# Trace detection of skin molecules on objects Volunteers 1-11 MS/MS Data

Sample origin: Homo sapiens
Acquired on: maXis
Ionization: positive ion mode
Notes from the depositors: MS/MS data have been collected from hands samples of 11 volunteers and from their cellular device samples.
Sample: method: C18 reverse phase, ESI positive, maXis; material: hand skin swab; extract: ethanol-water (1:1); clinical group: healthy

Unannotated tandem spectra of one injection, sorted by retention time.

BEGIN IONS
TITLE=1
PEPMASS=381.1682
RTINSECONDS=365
149.0965 13
152.9607 13
187.7823 15
225.0963 13
320.1653 18
333.0686 14
338.2611 12
358.7053 17
369.2039 20
381.1687 100
END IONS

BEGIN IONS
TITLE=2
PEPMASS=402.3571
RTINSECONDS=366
140.0391 6
257.2594 4
271.2544 4
283.2637 100
284.2654 20
285.2649 6
382.6805 4
400.1758 4
400.3417 6
402.3564 67
END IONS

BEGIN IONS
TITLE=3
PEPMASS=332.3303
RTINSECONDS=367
119.0871 21
136.1122 22
137.1107 12
231.0913 11
240.2646 15
256.7906 11
285.1295 11
308.2108 12
330.3911 12
332.3318 100
END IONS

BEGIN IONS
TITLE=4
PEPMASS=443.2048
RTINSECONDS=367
134.0853 14
201.1146 15
205.0856 14
233.1913 14
317.8700 14
324.3271 15
343.7624 15
363.3068 26
401.1593 18
443.2052 100
END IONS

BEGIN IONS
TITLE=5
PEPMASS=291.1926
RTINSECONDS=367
119.0837 33
161.0593 38
167.1072 34
233.1427 35
247.1056 39
257.0808 33
269.1914 42
271.2282 33
289.1434 47
291.1944 100
END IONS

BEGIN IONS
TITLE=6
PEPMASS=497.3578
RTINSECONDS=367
166.1163 25
245.1492 23
313.1993 27
360.7039 24
371.1626 25
372.1802 25
391.2722 27
495.3376 51
495.4168 25
497.3565 100
END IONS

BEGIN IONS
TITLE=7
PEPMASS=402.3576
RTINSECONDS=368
140.0365 7
141.0976 5
283.2627 100
284.2668 26
284.3172 5
285.2604 6
297.2963 5
381.2034 8
400.3403 7
402.3562 97
END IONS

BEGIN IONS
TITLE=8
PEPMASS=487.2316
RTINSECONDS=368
133.0876 20
210.1132 18
238.0115 17
241.0713 16
259.0019 19
371.1701 17
401.1877 22
419.1741 33
435.7401 17
487.2320 100
END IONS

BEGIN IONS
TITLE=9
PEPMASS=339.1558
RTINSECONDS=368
99.0781 22
142.9370 29
144.9364 17
163.0823 18
167.1740 19
187.1447 17
239.2312 18
296.2914 23
337.2297 19
339.1566 100
END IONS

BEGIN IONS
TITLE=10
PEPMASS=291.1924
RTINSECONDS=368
165.1282 40
179.1059 29
181.1372 41
209.1557 48
240.1211 35
268.0569 33
271.2281 35
272.2510 12
289.1586 33
291.1951 100
END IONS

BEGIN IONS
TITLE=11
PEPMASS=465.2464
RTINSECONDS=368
205.1225 18
330.6803 19
344.1680 18
349.1189 21
379.1752 27
385.2944 100
386.2915 40
401.1674 26
424.1986 18
456.7797 21
END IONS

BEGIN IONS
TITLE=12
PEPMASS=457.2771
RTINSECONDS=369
135.0650 3
201.1624 3
286.0604 3
351.1545 6
369.1620 14
370.1818 4
387.1804 4
392.1803 5
455.3202 5
457.2790 100
END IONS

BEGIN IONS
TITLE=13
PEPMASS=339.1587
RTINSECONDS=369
97.0358 14
142.9393 48
143.1033 14
225.9231 15
228.1648 13
279.2227 13
299.1568 13
299.1888 12
337.0982 13
339.1580 100
END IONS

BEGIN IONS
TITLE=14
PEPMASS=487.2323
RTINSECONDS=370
151.1358 13
191.1190 13
299.2060 14
341.1123 13
383.1578 24
391.9805 13
419.1731 15
485.2850 18
485.3201 18
487.2289 100
END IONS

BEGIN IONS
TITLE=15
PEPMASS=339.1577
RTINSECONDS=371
135.1213 13
142.9379 20
161.0618 12
163.0772 15
211.2087 13
247.1649 19
298.2160 12
306.6902 15
337.2297 12
339.1605 100
END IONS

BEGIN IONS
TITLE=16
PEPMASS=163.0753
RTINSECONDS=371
105.0322 62
149.0889 15
163.0751 100
END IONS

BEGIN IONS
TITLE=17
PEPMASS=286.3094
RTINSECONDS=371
85.1037 18
109.0983 16
111.0816 13
115.1406 14
129.0664 12
217.7740 15
244.2624 16
251.2654 13
268.3011 16
286.3104 100
END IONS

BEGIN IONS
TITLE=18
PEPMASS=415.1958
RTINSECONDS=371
154.9362 75
228.1888 45
271.1953 48
289.2007 48
310.3055 66
351.1450 66
369.1600 100
370.1668 47
393.1661 69
413.2637 58
END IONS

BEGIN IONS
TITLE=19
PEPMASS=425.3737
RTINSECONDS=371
172.9446 27
238.1189 26
257.1827 25
299.2232 25
322.3094 100
323.3103 39
343.2694 44
361.1745 44
386.6826 25
423.4476 29
END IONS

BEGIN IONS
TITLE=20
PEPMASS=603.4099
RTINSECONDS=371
205.8352 25
219.1115 32
295.1808 27
307.2094 27
339.1536 40
365.1327 25
366.1294 43
455.7430 23
561.3710 34
603.4047 100
END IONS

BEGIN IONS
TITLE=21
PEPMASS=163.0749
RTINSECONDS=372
83.9754 21
91.0498 15
104.8618 12
105.0338 55
106.0402 21
135.0891 17
160.1747 9
163.0754 100
END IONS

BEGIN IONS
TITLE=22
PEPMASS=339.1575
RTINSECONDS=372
97.0986 14
125.0937 15
142.9383 36
143.1058 15
174.1553 16
179.1034 16
295.1332 18
319.1835 18
337.2360 22
339.1560 100
END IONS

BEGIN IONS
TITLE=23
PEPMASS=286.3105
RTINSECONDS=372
113.0651 17
123.1196 14
125.0937 13
171.1058 14
185.1288 14
217.0704 13
223.1131 13
268.3019 13
284.3377 15
286.3109 100
END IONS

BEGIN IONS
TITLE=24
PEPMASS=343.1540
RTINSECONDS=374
105.0322 26
106.0362 7
107.0831 4
110.0966 4
143.0653 5
145.0993 4
163.0759 100
164.0776 23
165.0807 4
341.2705 4
END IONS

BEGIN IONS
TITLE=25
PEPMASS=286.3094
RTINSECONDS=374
103.0751 23
137.1333 17
173.0703 23
240.2322 18
253.2113 20
268.2946 42
269.1816 21
269.3056 24
284.3293 68
286.3080 100
END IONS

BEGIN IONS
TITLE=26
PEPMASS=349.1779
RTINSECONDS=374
85.1000 28
140.0318 31
205.1853 26
227.1206 37
230.1550 28
231.1972 33
259.2058 29
300.1461 33
347.2189 27
349.1813 100
END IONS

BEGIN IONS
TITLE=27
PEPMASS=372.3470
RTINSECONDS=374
162.0174 20
235.2459 19
244.9780 22
272.9046 19
283.2616 100
284.2664 28
312.1585 23
327.1528 20
329.0153 19
372.3478 49
END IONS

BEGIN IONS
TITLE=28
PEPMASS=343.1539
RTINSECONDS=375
104.9208 3
105.0329 38
106.0380 5
113.1348 4
153.0121 4
163.0756 100
163.1094 7
164.0762 29
292.0999 4
296.2890 4
END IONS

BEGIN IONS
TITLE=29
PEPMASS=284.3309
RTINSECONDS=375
95.0845 10
121.0997 8
137.1355 9
153.1794 8
171.1264 9
185.0827 13
185.1368 11
199.2011 9
264.1313 9
284.3301 100
END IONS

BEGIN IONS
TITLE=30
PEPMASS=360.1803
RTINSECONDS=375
105.0315 25
163.0751 100
164.0801 22
179.1459 17
207.1128 17
221.2068 14
251.0764 17
295.0339 15
317.1788 15
317.2142 16
END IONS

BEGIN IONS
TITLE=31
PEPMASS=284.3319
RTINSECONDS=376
90.9775 9
112.1300 8
163.1457 10
163.9113 8
169.0280 8
219.2056 10
237.2184 18
247.2680 9
262.8139 9
284.3317 100
END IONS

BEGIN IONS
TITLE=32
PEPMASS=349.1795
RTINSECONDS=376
91.0610 20
140.0599 16
172.9393 16
212.1925 19
230.1065 21
261.1303 23
293.9722 18
325.1374 19
347.2482 17
349.1786 100
END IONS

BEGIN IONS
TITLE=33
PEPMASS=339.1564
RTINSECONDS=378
142.9463 23
143.9492 24
147.0415 25
163.9928 33
164.0769 31
227.1324 25
244.1008 33
277.2553 26
321.3044 27
339.1579 100
END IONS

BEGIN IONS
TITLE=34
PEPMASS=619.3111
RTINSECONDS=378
87.0448 9
139.0614 8
351.1731 9
360.7528 9
414.4591 8
468.6601 11
481.2864 11
499.3649 15
617.2394 8
619.3103 100
END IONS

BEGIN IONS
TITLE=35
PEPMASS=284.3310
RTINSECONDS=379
153.0566 8
153.1378 6
191.9863 8
249.2176 7
249.2867 7
265.2147 7
265.2512 6
275.1832 9
281.3007 8
284.3319 100
END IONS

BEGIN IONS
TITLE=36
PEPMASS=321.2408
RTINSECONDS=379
125.1294 24
133.9266 22
175.1542 22
185.1505 27
232.9243 17
263.1211 17
283.2555 11
297.0586 18
303.2311 22
321.2405 100
END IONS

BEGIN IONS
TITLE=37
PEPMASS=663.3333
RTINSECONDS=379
117.0158 8
239.0931 10
349.1742 20
350.1829 10
365.1323 31
366.1365 9
543.3798 11
621.3682 9
661.3981 9
663.3354 100
END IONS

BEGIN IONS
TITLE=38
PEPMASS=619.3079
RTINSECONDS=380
133.0888 16
166.1164 14
177.1059 13
232.1206 16
365.1300 19
365.9244 14
499.3573 27
540.3002 20
616.6771 15
619.3094 100
END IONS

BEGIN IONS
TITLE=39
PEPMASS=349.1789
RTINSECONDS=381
125.9360 16
137.0938 13
184.0885 14
205.1968 14
261.2562 13
263.9279 13
303.1724 14
316.3225 13
321.3153 14
349.1770 100
END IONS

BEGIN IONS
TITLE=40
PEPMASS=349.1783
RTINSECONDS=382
125.9404 31
128.1035 24
137.1358 19
195.1239 18
205.1454 21
281.1303 21
305.2361 19
320.6560 24
340.2094 22
349.1777 100
END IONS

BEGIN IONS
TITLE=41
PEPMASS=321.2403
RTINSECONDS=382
109.0992 24
147.0632 38
152.9949 32
167.9155 24
190.9294 26
279.1795 33
297.0667 34
315.0748 23
319.2259 31
321.2402 100
END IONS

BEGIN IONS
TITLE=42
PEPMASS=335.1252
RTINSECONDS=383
177.9895 11
232.7508 11
241.2761 22
292.1199 10
293.2034 13
308.6749 13
320.2177 11
333.2136 9
333.3305 96
335.1247 100
END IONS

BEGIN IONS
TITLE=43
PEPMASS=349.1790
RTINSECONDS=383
97.1101 15
119.0835 11
130.0896 13
155.1425 15
167.1044 14
205.1422 16
264.1730 12
282.2950 17
328.6671 17
349.1791 100
END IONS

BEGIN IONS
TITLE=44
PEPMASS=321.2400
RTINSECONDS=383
183.1394 33
206.1062 39
279.1459 37
281.1399 49
282.2515 36
293.2836 41
303.2305 51
309.6821 39
319.2298 50
321.2370 100
END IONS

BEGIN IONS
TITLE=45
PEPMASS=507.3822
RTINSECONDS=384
148.8824 12
167.0735 11
253.1888 11
324.3239 100
325.3241 19
429.3134 11
451.9081 11
505.3468 13
505.7396 12
507.3804 45
END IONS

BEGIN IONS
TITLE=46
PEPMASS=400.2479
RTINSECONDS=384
162.0199 100
164.0120 33
207.1497 30
217.0846 30
242.8747 27
301.1541 30
373.1764 27
398.3508 37
398.4209 31
400.2509 69
END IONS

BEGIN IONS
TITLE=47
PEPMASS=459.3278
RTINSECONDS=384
222.9760 23
389.1894 25
411.1613 22
414.4385 23
417.2108 23
422.2244 22
434.2123 48
448.7132 24
457.2493 25
459.3244 100
END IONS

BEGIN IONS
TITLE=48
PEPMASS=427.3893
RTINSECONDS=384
162.0198 2
310.3097 5
324.3258 100
325.3287 25
326.3291 4
361.1743 5
362.1784 2
379.1820 7
382.1748 2
427.3871 37
END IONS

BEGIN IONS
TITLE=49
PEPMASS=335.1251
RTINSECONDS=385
141.0598 7
151.9413 7
248.1571 7
249.1388 8
267.8290 8
277.3150 7
295.1637 7
329.3290 7
333.3358 22
335.1250 100
END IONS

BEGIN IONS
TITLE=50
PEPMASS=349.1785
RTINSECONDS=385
100.0764 11
111.1173 11
151.1114 11
161.1311 11
191.1822 12
281.1069 13
296.1555 11
322.3106 12
332.9773 11
349.1776 100
END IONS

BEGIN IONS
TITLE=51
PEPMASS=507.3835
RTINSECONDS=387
201.1824 21
228.2312 17
235.0265 18
324.3283 100
325.3229 39
365.1677 17
435.2342 22
504.9315 17
505.3193 30
507.3819 60
END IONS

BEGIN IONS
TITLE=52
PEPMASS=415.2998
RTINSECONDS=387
97.0633 20
163.0800 20
171.1032 21
283.2624 39
291.1865 21
301.1844 20
323.1900 22
373.2272 22
413.2624 29
415.3056 100
END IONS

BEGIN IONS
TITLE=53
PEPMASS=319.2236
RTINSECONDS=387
161.1175 14
200.1147 18
207.1331 20
271.0876 12
279.0635 17
298.1409 16
300.1498 16
301.2086 12
315.0822 12
319.2254 100
END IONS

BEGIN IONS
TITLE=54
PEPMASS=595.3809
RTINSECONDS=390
243.1189 4
268.1284 3
324.1877 3
348.1754 3
366.2916 3
509.2721 10
510.2785 6
587.4077 3
592.8383 3
595.3820 100
END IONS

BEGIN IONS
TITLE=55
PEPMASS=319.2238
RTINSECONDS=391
90.0636 16
91.0496 9
125.1002 13
183.1718 19
198.0910 17
209.0492 17
226.9675 20
283.2541 14
317.2091 11
319.2242 100
END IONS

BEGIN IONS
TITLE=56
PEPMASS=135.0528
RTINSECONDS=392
83.6258 14
84.5432 8
130.5075 38
135.0543 100
END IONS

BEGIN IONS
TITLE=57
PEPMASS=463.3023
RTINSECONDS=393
147.1164 2
163.1333 2
199.1015 3
248.7280 2
328.7882 2
361.1753 3
379.1901 2
458.3202 2
461.5363 2
463.3034 100
END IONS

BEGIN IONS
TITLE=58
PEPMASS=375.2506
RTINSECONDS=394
149.0575 6
171.1032 6
232.1085 6
276.1440 9
292.1409 8
312.1376 6
314.2565 6
317.2854 5
327.2285 6
375.2492 100
END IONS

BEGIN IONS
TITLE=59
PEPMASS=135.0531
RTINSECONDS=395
76.0070 28
121.0867 43
135.0536 100
END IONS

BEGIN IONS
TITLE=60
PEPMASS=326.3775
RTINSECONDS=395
97.1005 7
162.0073 7
173.1018 8
184.2315 7
186.2204 17
193.1454 7
272.9901 9
290.3454 8
304.2953 8
326.3784 100
END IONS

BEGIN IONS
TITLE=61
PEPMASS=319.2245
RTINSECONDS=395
140.0394 15
175.1462 17
246.2280 14
249.1735 11
256.2556 16
283.2621 11
294.1330 12
314.2530 7
314.8420 8
319.2256 100
END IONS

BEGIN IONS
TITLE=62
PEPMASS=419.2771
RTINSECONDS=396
135.0552 4
180.1028 3
226.0996 3
234.0759 3
236.1222 4
318.7003 3
349.1830 3
413.3102 3
417.2957 4
419.2763 100
END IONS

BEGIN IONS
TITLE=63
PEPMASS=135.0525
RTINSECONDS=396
93.0380 26
115.9660 25
135.0530 100
END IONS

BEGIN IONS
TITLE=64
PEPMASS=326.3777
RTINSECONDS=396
142.9797 7
155.8272 6
174.0686 7
186.2226 26
187.2196 7
285.2806 6
303.1790 6
307.1816 9
324.3635 6
326.3770 100
END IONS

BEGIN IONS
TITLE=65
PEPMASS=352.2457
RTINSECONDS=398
95.0807 32
147.0873 33
150.0941 34
165.1136 47
194.1131 100
299.1270 35
311.0911 34
317.2815 34
350.3159 46
350.3459 82
END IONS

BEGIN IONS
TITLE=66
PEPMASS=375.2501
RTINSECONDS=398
85.1018 8
163.0747 8
175.1198 11
202.1538 7
227.0546 9
268.1090 8
301.2842 8
341.1969 8
372.7159 9
375.2488 100
END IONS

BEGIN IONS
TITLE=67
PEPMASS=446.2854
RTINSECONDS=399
80.0527 6
124.0792 7
133.0855 5
144.0806 6
291.2203 6
443.3424 6
443.7719 7
444.2810 8
444.3404 6
446.2852 100
END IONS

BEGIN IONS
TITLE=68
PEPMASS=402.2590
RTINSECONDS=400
124.0814 15
129.0981 12
140.0376 50
159.0890 13
188.0192 12
237.1655 12
275.1664 13
330.9735 13
332.1795 14
402.2581 100
END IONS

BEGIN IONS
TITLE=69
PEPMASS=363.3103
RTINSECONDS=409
89.0571 32
91.0573 26
133.0856 48
151.0992 25
195.1218 100
269.3090 40
297.2304 28
321.2405 23
361.3617 57
363.3083 97
END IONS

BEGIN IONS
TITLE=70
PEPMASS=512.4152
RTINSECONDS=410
133.0832 27
134.0899 38
169.1936 32
221.1396 46
327.2004 31
407.3434 32
495.3882 69
496.3915 84
497.4020 27
512.4105 100
END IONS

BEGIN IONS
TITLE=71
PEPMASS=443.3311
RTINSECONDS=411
113.1073 15
133.0876 14
165.0873 14
232.1203 15
256.9786 13
270.2038 13
324.3204 12
405.1786 13
425.3364 13
443.3315 100
END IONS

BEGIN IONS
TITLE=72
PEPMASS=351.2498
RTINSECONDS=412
76.9671 28
119.0858 23
139.1482 25
198.0967 25
205.1938 25
263.0786 28
285.1462 23
309.1892 30
349.2378 26
351.2509 100
END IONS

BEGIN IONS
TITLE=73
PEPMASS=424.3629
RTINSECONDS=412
121.0625 30
162.0224 32
163.0214 27
188.0328 30
239.1451 34
385.1808 35
407.3397 100
409.3438 36
422.2004 29
422.3148 33
END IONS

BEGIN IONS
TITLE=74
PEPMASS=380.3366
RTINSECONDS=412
91.0519 25
151.0967 21
187.0251 27
261.8992 24
303.9864 25
341.2005 24
363.3123 100
364.3312 20
365.3156 37
378.3301 21
END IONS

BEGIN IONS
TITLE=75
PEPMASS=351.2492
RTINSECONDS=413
75.0252 16
263.1979 18
268.9498 19
308.3119 20
313.1606 22
331.3068 16
341.2041 20
349.1783 27
349.2749 24
351.2540 100
END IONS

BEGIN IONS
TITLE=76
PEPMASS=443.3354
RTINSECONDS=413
177.1098 9
210.1088 11
233.1487 11
270.0207 10
273.1049 10
330.1958 10
406.6693 10
411.2908 13
441.3335 10
443.3340 100
END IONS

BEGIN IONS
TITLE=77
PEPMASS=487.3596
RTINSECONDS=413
87.0466 12
215.2134 10
295.1855 15
296.1212 10
377.3068 10
395.9004 10
431.8337 10
465.8656 10
481.3955 10
487.3585 100
END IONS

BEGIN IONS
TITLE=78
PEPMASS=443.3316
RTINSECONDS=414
144.0733 11
156.0406 11
165.1307 11
263.1011 10
296.1896 11
297.2859 10
356.2340 12
373.7417 12
440.8389 11
443.3327 100
END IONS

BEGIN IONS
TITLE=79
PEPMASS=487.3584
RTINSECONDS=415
239.2373 9
255.1327 9
281.1235 8
311.1962 9
313.2028 12
319.7128 10
351.1880 8
403.1765 8
421.1892 8
487.3593 100
END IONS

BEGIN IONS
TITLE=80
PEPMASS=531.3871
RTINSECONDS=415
201.1511 14
207.8489 13
215.1463 21
241.1052 13
311.2944 13
345.2388 14
365.1938 14
505.7937 15
529.8332 14
531.3871 100
END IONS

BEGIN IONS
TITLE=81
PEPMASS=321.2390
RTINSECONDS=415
133.0807 29
151.0991 21
153.0219 23
157.1058 26
226.9556 20
241.1021 20
279.2359 30
305.2444 23
311.1787 31
321.2404 100
END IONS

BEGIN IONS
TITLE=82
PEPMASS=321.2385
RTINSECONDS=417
96.0861 29
150.0426 31
176.1058 21
193.1234 38
245.1931 38
290.1626 35
305.2399 29
319.1954 30
319.2203 40
321.2412 100
END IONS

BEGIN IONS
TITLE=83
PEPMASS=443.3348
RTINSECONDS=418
171.1319 14
247.2404 16
264.9468 15
267.2829 16
312.3064 14
337.1718 15
387.2115 14
415.0269 16
441.3078 25
443.3358 100
END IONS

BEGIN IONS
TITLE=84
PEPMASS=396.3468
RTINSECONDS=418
109.1097 50
116.1128 40
134.1160 100
277.1233 55
295.1197 41
310.3202 42
315.1917 41
343.1620 40
375.2088 46
378.3347 40
END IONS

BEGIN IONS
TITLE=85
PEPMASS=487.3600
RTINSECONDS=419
95.0885 7
169.1007 7
177.1128 10
205.2226 9
210.1236 7
232.1025 8
397.3904 9
410.2274 7
466.2400 9
487.3608 100
END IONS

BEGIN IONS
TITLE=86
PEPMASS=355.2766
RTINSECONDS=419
95.0905 23
139.0968 23
205.0289 30
229.1245 25
263.2371 22
315.1705 24
325.1417 22
332.3067 23
353.3426 26
355.2788 100
END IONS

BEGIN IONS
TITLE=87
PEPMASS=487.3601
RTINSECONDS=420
175.1119 9
347.2151 10
377.1679 10
393.1628 11
420.7223 10
421.2242 9
445.2867 17
453.7879 11
485.3625 9
487.3607 100
END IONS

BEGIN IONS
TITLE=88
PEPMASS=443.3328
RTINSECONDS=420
90.9757 8
135.1329 8
165.0925 10
191.1905 9
210.1089 10
227.1775 8
299.2580 8
415.2046 10
441.2795 10
443.3359 100
END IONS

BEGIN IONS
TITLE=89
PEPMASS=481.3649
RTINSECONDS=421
133.0670 12
158.9660 14
225.0749 12
230.9038 11
285.1865 12
439.3039 14
440.1936 11
463.3491 14
479.2231 12
481.3640 100
END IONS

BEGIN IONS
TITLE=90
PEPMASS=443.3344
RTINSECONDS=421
121.0975 13
135.1190 11
149.1326 19
173.1278 12
211.2000 12
231.1426 13
289.1771 12
332.1539 12
441.3002 14
443.3333 100
END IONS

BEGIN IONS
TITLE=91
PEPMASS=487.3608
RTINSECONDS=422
93.0705 11
141.1354 12
158.0796 14
258.1564 11
302.2031 10
321.2367 12
449.2573 15
484.3675 13
485.3336 11
487.3586 100
END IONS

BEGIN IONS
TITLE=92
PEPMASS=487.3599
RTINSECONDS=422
129.0732 11
145.1041 12
159.1040 10
199.1141 10
265.1537 11
343.2314 10
373.2844 13
421.1936 11
453.2965 12
487.3596 100
END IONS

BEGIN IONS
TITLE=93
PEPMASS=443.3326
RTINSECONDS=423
95.0845 23
149.1302 13
173.1409 16
251.0858 11
276.1570 12
331.1615 13
423.3495 12
440.6987 14
441.3206 13
443.3324 100
END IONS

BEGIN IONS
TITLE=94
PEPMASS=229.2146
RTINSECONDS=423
85.0982 20
103.0811 30
107.0831 37
109.1012 20
111.1194 22
124.0990 19
135.1197 24
145.9246 23
194.1582 21
229.2152 100
END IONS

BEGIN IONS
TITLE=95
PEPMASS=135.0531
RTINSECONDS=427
93.0361 26
107.0482 19
135.0525 100
END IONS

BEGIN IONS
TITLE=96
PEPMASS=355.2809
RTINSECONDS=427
121.0998 9
166.1035 10
243.2844 10
245.2240 10
247.1588 10
331.2984 15
332.2303 10
333.3115 10
353.1692 12
355.2807 100
END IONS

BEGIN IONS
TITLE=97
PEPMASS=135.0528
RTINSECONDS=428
81.9843 6
93.0408 8
96.8772 7
135.0525 100
END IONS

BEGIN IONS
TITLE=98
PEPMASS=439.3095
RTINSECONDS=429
95.0835 56
99.0781 75
135.1110 74
169.9991 66
237.1410 61
274.1676 64
391.7444 56
401.3127 57
437.3021 72
439.3116 100
END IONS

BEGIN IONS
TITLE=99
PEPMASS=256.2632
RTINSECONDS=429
102.0928 9
117.1147 8
216.9238 8
219.2087 6
221.1536 12
224.2105 6
226.1654 10
238.1743 10
252.9487 6
256.2640 100
END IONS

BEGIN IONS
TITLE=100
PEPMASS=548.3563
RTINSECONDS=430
263.1206 18
292.0523 17
513.1113 14
513.3771 14
527.0035 14
531.3316 16
545.4056 14
546.3508 17
546.4305 15
548.3543 100
END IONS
